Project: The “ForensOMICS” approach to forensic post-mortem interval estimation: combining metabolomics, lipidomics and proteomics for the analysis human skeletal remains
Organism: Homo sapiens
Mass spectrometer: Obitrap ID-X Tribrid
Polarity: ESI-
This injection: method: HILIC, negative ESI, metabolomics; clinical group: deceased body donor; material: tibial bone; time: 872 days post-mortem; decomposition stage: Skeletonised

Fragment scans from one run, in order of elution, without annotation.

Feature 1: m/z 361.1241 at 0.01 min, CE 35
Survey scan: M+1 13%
61.988 (100), 120.133 (5), 135.982 (6), 157.011 (6)

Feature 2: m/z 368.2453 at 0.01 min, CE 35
155.995 (16), 199.044 (25), 224.076 (46), 254.049 (17), 296.097 (43), 302.894 (13), 304.178 (15), 308.180 (15), 324.091 (100), 337.367 (14), 337.847 (14)

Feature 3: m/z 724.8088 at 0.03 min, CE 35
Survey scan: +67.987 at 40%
112.985 (72), 149.968 (40), 160.139 (36), 248.900 (100), 279.217 (41), 316.888 (78), 380.194 (43), 384.874 (50)

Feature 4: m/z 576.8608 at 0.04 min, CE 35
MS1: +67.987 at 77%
150.096 (20), 174.955 (44), 203.990 (21), 232.790 (19), 274.848 (22), 304.912 (100), 445.116 (22), 549.308 (20)

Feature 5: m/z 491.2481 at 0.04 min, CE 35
100.933 (100), 115.920 (56), 158.975 (57), 175.179 (9), 244.899 (8), 378.360 (9)

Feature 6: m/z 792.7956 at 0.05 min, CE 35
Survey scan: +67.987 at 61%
99.883 (47), 131.046 (59), 133.113 (62), 243.840 (84), 247.167 (70), 282.939 (72), 316.884 (89), 387.913 (79), 392.481 (75), 432.359 (75), 457.989 (82), 499.307 (80), 526.052 (78), 561.362 (98), 613.966 (76), 624.816 (84), 631.818 (73), 642.702 (100), 645.632 (96)

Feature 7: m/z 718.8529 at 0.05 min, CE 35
104.866 (36), 172.177 (41), 174.956 (100), 191.111 (37), 231.855 (37), 271.843 (37), 300.225 (35), 310.869 (62), 314.853 (38), 378.860 (56), 473.673 (45), 674.318 (41)

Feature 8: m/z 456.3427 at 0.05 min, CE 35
87.948 (41), 150.147 (35), 246.795 (38), 392.234 (93), 410.245 (100)

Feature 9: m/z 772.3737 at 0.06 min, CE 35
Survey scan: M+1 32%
99.023 (34), 100.933 (58), 102.929 (28), 112.967 (31), 125.161 (38), 158.974 (51), 242.039 (56), 242.913 (51), 289.294 (49), 356.011 (51), 392.771 (49), 594.377 (62), 704.735 (56), 726.477 (100)

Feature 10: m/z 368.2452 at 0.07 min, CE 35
81.875 (17), 88.024 (18), 114.907 (19), 126.096 (16), 159.000 (16), 199.044 (30), 215.274 (14), 224.076 (72), 236.817 (17), 268.065 (17), 296.097 (64), 324.091 (100)

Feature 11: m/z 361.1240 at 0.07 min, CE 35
61.988 (100), 67.987 (5), 69.969 (4), 80.985 (5), 81.879 (4), 82.949 (5), 115.130 (4), 116.040 (5), 136.022 (5), 157.010 (5), 167.044 (5), 194.978 (5), 226.778 (4), 241.920 (4), 279.760 (5), 338.351 (4)

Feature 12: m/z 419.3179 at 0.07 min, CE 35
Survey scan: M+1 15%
73.876 (15), 76.028 (14), 89.024 (100), 148.956 (38), 168.866 (17), 357.282 (18), 375.274 (19)

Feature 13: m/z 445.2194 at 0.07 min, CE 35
68.995 (32), 104.953 (5), 112.985 (100), 251.218 (5), 257.841 (5), 350.303 (6), 372.457 (6), 391.171 (5), 402.710 (6), 436.068 (5)

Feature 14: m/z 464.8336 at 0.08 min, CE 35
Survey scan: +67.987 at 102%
112.859 (15), 150.069 (17), 221.161 (17), 260.872 (100), 266.104 (15), 298.095 (13), 328.859 (58)

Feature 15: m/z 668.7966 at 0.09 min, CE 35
112.985 (85), 125.969 (63), 170.095 (63), 260.872 (70), 328.859 (100), 341.244 (60), 395.101 (63), 464.832 (87), 609.095 (59)

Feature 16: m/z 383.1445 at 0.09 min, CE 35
124.162 (50), 178.897 (100), 241.172 (51), 331.001 (50), 368.226 (59), 372.359 (55)

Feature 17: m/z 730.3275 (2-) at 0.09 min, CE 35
147.279 (25), 147.288 (25), 147.297 (43), 147.306 (44), 147.315 (81), 147.325 (39), 147.333 (32), 158.975 (34), 173.402 (100), 173.412 (66), 216.378 (26), 292.099 (24), 353.416 (28), 385.605 (33), 462.285 (41), 684.434 (79), 863.797 (25), 880.026 (26), 920.668 (29), 960.450 (30), 1165.628 (28), 1424.208 (27)

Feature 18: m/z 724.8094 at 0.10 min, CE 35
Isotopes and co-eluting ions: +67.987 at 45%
88.001 (33), 96.944 (33), 112.985 (53), 137.890 (37), 140.069 (34), 154.196 (34), 157.997 (31), 248.900 (99), 249.840 (33), 271.927 (36), 281.215 (37), 316.888 (100), 360.255 (36), 452.862 (40), 610.698 (45), 715.476 (37)

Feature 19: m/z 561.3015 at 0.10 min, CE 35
89.947 (46), 112.985 (100), 174.029 (47), 190.878 (46), 288.201 (56), 288.937 (62), 391.403 (46), 394.902 (59), 402.947 (52), 420.833 (46), 451.351 (53), 486.386 (55), 488.663 (52), 543.730 (49)

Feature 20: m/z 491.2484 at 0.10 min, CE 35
100.933 (100), 113.119 (10), 115.920 (59), 158.975 (94), 354.890 (9), 361.814 (11), 373.135 (9), 417.103 (10)

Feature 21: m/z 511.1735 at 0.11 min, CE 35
102.956 (72), 170.955 (28), 198.175 (30), 219.020 (26), 238.930 (34), 302.264 (32), 315.060 (40), 333.071 (100), 465.169 (86)

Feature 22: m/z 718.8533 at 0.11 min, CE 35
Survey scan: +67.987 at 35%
121.995 (53), 174.956 (100), 310.870 (86), 332.362 (48), 407.876 (60), 438.511 (47), 461.191 (46), 492.050 (50), 517.516 (61), 535.732 (57), 562.584 (65)

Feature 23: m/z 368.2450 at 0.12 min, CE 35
120.134 (13), 199.044 (22), 224.076 (59), 268.066 (25), 296.097 (47), 324.091 (100)

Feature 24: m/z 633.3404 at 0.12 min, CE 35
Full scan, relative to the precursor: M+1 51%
80.105 (83), 87.962 (88), 121.901 (100), 133.023 (93), 149.014 (89), 161.831 (82), 181.874 (86), 327.024 (100), 354.810 (89), 611.209 (96)

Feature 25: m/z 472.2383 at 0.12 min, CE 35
111.891 (88), 143.824 (89), 287.057 (93), 308.257 (95), 324.091 (100), 347.888 (100)

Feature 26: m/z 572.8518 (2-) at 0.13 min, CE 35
115.212 (8), 126.144 (8), 164.926 (10), 169.409 (10), 173.409 (100), 181.283 (10), 197.751 (11), 272.809 (10), 435.573 (13), 436.879 (12), 566.418 (11), 637.491 (12), 665.943 (13), 896.749 (14), 948.102 (13)

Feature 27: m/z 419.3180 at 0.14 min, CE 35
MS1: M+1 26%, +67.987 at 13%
73.997 (18), 89.024 (100), 143.035 (24), 148.949 (22), 148.956 (38), 171.099 (17), 314.233 (18), 357.282 (23), 364.256 (19), 375.275 (21)

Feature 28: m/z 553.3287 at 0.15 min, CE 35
73.915 (33), 100.933 (74), 107.103 (37), 158.975 (100), 173.121 (43), 197.903 (38), 208.064 (35), 250.979 (34), 295.798 (40), 317.880 (36), 327.796 (39), 349.373 (44)

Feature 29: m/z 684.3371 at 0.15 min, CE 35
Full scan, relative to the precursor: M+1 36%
101.119 (37), 112.985 (100), 569.154 (40), 572.510 (41)

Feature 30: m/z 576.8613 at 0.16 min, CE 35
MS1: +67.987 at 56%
73.888 (22), 174.955 (35), 178.150 (23), 240.859 (21), 256.941 (24), 268.258 (21), 304.913 (100), 332.992 (20), 425.375 (23), 487.354 (19)

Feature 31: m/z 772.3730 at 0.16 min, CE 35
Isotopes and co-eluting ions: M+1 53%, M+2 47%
100.933 (53), 102.999 (35), 115.920 (60), 117.987 (41), 151.117 (49), 158.961 (54), 158.975 (100), 170.940 (62), 239.051 (67), 739.402 (72)

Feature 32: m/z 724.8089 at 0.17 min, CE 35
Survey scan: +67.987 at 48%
112.986 (91), 144.056 (53), 248.900 (51), 316.887 (98), 452.862 (100), 717.651 (60)

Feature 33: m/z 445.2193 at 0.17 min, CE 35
68.995 (35), 104.953 (11), 111.976 (4), 112.985 (100), 193.985 (4), 359.394 (5)

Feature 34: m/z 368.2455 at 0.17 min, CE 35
62.057 (22), 71.947 (24), 85.102 (23), 183.050 (32), 199.044 (46), 224.076 (88), 288.999 (21), 296.097 (67), 324.092 (100), 358.041 (26), 361.347 (25)

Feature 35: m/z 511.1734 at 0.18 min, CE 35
90.889 (18), 102.956 (41), 237.176 (20), 238.869 (24), 238.931 (26), 286.693 (20), 315.061 (24), 333.072 (100), 374.852 (25), 463.861 (22), 465.167 (50)

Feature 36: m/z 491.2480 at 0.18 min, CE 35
100.933 (84), 102.033 (7), 115.920 (60), 158.975 (100), 170.960 (8), 200.769 (7), 257.912 (8), 261.831 (8), 356.211 (7), 376.799 (8), 438.358 (9)

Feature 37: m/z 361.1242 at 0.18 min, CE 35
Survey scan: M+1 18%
61.988 (100), 121.965 (6), 269.184 (6), 302.732 (5), 336.997 (6)

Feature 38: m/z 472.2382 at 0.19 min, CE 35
87.006 (83), 96.977 (79), 163.836 (90), 220.087 (90), 375.785 (100), 444.227 (96)

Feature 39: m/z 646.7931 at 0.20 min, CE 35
112.985 (94), 134.014 (64), 151.858 (63), 206.264 (76), 222.064 (60), 241.124 (58), 270.826 (59), 442.832 (100), 586.173 (56)

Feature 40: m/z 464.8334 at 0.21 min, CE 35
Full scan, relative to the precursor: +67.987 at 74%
76.967 (18), 89.067 (19), 125.912 (20), 192.927 (21), 260.872 (100), 328.860 (79), 392.823 (20), 396.846 (22), 410.915 (20)

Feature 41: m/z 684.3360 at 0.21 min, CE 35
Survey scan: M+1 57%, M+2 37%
88.009 (40), 105.076 (41), 112.985 (100), 170.981 (48), 199.803 (44), 258.723 (42), 305.752 (47), 315.168 (43), 554.703 (44), 623.906 (50), 660.762 (49)

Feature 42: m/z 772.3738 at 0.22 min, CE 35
89.959 (36), 99.022 (48), 99.919 (53), 100.933 (91), 122.985 (56), 132.890 (60), 309.361 (83), 326.024 (72), 462.287 (100), 500.332 (88), 518.445 (78), 684.828 (86)

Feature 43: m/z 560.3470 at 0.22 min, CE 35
94.042 (40), 102.059 (35), 112.985 (100), 197.974 (43), 288.935 (42), 370.829 (57), 466.165 (50), 527.511 (47)

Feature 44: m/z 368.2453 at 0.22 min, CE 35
178.107 (17), 183.050 (20), 199.045 (23), 224.076 (54), 296.098 (32), 324.092 (100)

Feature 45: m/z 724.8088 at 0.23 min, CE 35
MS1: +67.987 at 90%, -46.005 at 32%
112.985 (38), 157.833 (44), 248.900 (100), 255.730 (44), 303.705 (40), 316.887 (50), 452.863 (63), 498.194 (39), 577.818 (41)

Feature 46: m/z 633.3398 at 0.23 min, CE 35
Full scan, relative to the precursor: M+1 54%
102.010 (83), 219.107 (96), 219.916 (85), 254.842 (89), 279.067 (89), 280.013 (92), 381.880 (88), 493.419 (100)

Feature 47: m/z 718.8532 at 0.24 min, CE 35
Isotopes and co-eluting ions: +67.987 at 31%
165.087 (41), 174.956 (100), 242.943 (64), 291.177 (47), 335.026 (36), 514.545 (42)

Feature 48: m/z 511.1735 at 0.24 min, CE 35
102.956 (73), 119.003 (30), 158.975 (28), 166.132 (26), 238.930 (32), 269.249 (26), 333.072 (100), 465.167 (61), 484.165 (28)

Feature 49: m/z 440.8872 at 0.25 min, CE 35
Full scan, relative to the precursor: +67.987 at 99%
92.952 (24), 126.845 (26), 146.961 (33), 174.955 (87), 304.912 (100), 331.841 (27), 344.986 (26), 390.710 (27)

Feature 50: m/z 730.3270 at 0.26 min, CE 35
97.867 (49), 100.934 (87), 114.139 (45), 158.975 (79), 259.091 (56), 370.195 (46), 422.941 (60), 457.413 (52), 462.287 (100), 552.338 (64), 676.495 (55), 684.433 (70)

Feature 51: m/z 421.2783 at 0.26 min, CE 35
89.024 (100), 212.845 (16), 216.943 (26), 272.247 (17), 357.282 (41), 363.254 (15), 373.026 (17)

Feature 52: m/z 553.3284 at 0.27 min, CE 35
100.933 (100), 140.185 (69), 154.869 (56), 156.159 (70), 158.975 (64), 172.002 (63), 178.153 (57), 314.930 (73), 332.936 (73), 516.375 (67), 520.206 (66)

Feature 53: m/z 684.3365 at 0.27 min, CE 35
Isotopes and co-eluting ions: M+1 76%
112.985 (100), 136.084 (33), 270.199 (38), 278.694 (33), 339.660 (33), 347.377 (32), 392.449 (34), 496.771 (34)

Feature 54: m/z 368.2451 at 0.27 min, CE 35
141.006 (19), 199.044 (46), 224.076 (78), 267.113 (20), 268.065 (27), 296.096 (51), 324.092 (100), 342.853 (18)

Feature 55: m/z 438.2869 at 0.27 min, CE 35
67.964 (83), 114.990 (92), 116.857 (100), 281.043 (84)

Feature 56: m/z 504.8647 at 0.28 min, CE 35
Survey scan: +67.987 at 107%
98.997 (42), 144.011 (40), 164.926 (100), 221.189 (43), 226.168 (46), 290.681 (44), 400.963 (45), 492.812 (57)

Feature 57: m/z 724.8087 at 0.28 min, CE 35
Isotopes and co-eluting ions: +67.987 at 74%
112.985 (81), 118.887 (43), 225.238 (46), 248.900 (100), 312.045 (44), 316.888 (70), 384.819 (58), 384.873 (60), 388.747 (48), 452.863 (57), 520.852 (80)

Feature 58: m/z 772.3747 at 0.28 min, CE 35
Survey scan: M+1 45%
85.970 (22), 100.933 (40), 109.138 (25), 145.126 (38), 158.975 (100), 178.188 (41), 182.988 (35), 184.199 (38), 211.049 (41), 269.152 (46), 287.215 (46), 464.014 (54), 542.120 (49), 572.298 (46), 594.382 (81), 634.195 (54), 757.879 (47)

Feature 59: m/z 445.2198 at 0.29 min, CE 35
68.995 (26), 104.953 (6), 112.985 (100), 179.228 (5), 272.931 (5), 278.042 (5), 300.802 (5), 316.883 (6), 442.277 (5)

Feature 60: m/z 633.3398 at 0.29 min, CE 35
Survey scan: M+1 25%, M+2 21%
81.413 (13), 89.625 (16), 100.597 (12), 124.416 (15), 143.515 (17), 154.687 (14), 173.405 (100), 184.196 (14), 195.964 (13), 220.507 (13), 502.505 (15)
